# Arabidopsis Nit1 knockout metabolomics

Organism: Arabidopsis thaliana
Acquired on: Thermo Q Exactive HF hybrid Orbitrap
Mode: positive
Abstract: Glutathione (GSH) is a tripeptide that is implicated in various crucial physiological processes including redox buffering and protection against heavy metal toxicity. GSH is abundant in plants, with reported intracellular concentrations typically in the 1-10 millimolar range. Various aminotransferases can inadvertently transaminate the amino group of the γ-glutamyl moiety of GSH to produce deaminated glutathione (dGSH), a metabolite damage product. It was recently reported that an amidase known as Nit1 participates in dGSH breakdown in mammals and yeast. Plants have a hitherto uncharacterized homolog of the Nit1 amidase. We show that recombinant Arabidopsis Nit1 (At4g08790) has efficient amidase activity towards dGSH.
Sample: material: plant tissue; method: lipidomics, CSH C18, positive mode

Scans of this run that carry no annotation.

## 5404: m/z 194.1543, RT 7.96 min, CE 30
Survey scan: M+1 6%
98.0603 17
104.0708 38
129.0730 16
135.0442 27
194.1542 999

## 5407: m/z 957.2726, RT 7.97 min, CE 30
79.0687 263
161.8832 278
219.8151 999
687.6342 290

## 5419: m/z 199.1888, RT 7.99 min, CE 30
74.0966 12
199.1890 999

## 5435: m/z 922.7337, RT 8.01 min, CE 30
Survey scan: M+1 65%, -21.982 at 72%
500.3221 10
922.7327 999

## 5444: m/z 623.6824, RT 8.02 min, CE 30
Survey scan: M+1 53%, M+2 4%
88.1123 999
214.7738 37

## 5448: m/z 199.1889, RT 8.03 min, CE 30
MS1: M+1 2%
74.0964 13
199.1889 999

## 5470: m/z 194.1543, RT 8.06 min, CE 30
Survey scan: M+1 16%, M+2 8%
98.0603 14
104.0708 44
129.0732 23
135.0441 22
194.1542 999

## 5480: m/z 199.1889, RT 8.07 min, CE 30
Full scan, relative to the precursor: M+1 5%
74.0965 21
100.0758 7
199.1889 999

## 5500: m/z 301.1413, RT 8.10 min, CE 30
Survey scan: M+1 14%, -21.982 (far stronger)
106.0653 20
219.0805 5
283.1344 7
301.1433 999

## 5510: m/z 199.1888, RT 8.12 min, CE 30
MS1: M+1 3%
74.0965 14
100.0759 7
199.1889 999

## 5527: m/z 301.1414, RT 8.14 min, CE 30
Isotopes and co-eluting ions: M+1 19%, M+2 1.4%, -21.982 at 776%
217.3099 10
301.1423 999

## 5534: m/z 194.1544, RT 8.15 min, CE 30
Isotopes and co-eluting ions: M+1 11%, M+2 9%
98.0600 12
104.0708 40
129.0731 15
135.0442 27
194.1542 999

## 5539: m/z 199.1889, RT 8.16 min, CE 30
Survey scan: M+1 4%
74.0965 13
80.9480 7
199.1889 999

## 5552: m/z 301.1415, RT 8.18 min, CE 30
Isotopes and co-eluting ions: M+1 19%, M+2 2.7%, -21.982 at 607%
301.1422 999

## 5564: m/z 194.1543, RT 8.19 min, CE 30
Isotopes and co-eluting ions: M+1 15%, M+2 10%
98.0602 14
104.0708 37
129.0731 17
135.0444 24
194.1542 999

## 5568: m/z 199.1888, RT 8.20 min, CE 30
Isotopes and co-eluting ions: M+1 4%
74.0965 11
100.0760 7
199.1889 999

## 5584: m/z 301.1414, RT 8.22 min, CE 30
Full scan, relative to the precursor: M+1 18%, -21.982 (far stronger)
106.0651 21
301.1429 999

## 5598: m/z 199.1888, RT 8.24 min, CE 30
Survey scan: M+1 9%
74.0965 16
100.0756 8
199.1889 999

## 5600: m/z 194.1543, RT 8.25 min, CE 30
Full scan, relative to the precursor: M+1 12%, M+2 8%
98.0603 14
104.0707 45
129.0733 21
135.0442 27
194.1541 999

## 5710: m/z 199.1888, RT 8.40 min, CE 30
74.0965 14
199.1889 999

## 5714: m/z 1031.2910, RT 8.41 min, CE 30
81.0703 742
95.0858 855
108.0128 510
151.0753 915
219.7728 676
219.7937 705
445.2939 562
515.3843 999
575.5048 974

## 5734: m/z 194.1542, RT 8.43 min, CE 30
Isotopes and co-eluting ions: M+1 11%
98.0600 12
104.0707 32
129.0728 15
135.0443 25
194.1541 999

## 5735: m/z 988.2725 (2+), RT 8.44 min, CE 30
73.0470 330
91.0575 641
93.0544 250
167.0557 531
168.0567 208
169.0522 404
225.0434 272
227.0397 350
239.0958 480
240.0953 433
241.0928 638
242.0934 274
243.0906 218
287.0078 184
299.0623 471
300.0623 503
301.0596 999
302.0604 539
303.0573 551
355.0713 206
356.0726 236
357.0692 503
358.0685 413
359.0684 449
360.0285 189
361.0245 450
362.0262 514
363.0237 528
364.0264 225
419.0331 218
431.0869 290
432.0888 402
433.0864 530
434.0855 237
507.0993 226
508.1028 183

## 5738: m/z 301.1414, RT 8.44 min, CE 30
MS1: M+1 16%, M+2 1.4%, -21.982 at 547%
245.0779 6
301.1420 999

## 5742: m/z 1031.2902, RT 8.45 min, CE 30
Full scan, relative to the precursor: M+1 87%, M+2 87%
81.0701 369
109.1011 339
131.9601 270
151.0753 423
217.8617 999
515.3788 392
644.5411 295
688.5311 306

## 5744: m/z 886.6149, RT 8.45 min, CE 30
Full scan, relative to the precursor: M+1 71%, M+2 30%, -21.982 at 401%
81.0698 8
95.0854 8
219.7766 5
259.2073 6
575.5047 10
613.4858 6
886.6148 999

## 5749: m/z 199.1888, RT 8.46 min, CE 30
74.0966 16
199.1890 999

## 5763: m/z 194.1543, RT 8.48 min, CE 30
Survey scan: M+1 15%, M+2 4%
98.0600 13
104.0708 25
129.0730 10
135.0442 25
194.1542 999

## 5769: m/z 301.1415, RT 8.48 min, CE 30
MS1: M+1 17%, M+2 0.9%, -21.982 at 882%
106.0653 6
301.1424 999

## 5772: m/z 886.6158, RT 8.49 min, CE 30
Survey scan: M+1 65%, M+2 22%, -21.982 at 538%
409.1679 8
575.5021 5
886.6147 999

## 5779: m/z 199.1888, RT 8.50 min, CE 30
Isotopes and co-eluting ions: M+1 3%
74.0964 16
199.1889 999

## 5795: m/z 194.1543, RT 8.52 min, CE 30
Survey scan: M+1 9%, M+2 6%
98.0600 15
104.0708 29
129.0733 12
135.0441 23
194.1541 999

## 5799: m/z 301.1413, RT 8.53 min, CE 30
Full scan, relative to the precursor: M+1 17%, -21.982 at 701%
301.1422 999
301.1844 8

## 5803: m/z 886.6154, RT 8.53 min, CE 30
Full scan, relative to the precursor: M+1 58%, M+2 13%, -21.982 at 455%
98.5085 36
98.5167 12
221.6418 13
575.5013 6
886.6148 999

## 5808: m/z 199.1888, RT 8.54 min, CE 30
74.0965 14
80.9478 6
100.0759 8
199.1889 999

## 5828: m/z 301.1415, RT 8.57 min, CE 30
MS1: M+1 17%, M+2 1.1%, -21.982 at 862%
301.1424 999

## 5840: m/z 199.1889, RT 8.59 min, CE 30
74.0966 14
100.0756 8
199.1889 999

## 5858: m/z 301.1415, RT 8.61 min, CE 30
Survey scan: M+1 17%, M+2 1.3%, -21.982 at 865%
106.0654 5
301.1422 999

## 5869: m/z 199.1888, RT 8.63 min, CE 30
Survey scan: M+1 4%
74.0966 13
100.0757 9
199.1889 999

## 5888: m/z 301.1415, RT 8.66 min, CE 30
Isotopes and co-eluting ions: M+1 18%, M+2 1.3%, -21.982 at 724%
75.2820 11
301.1422 999
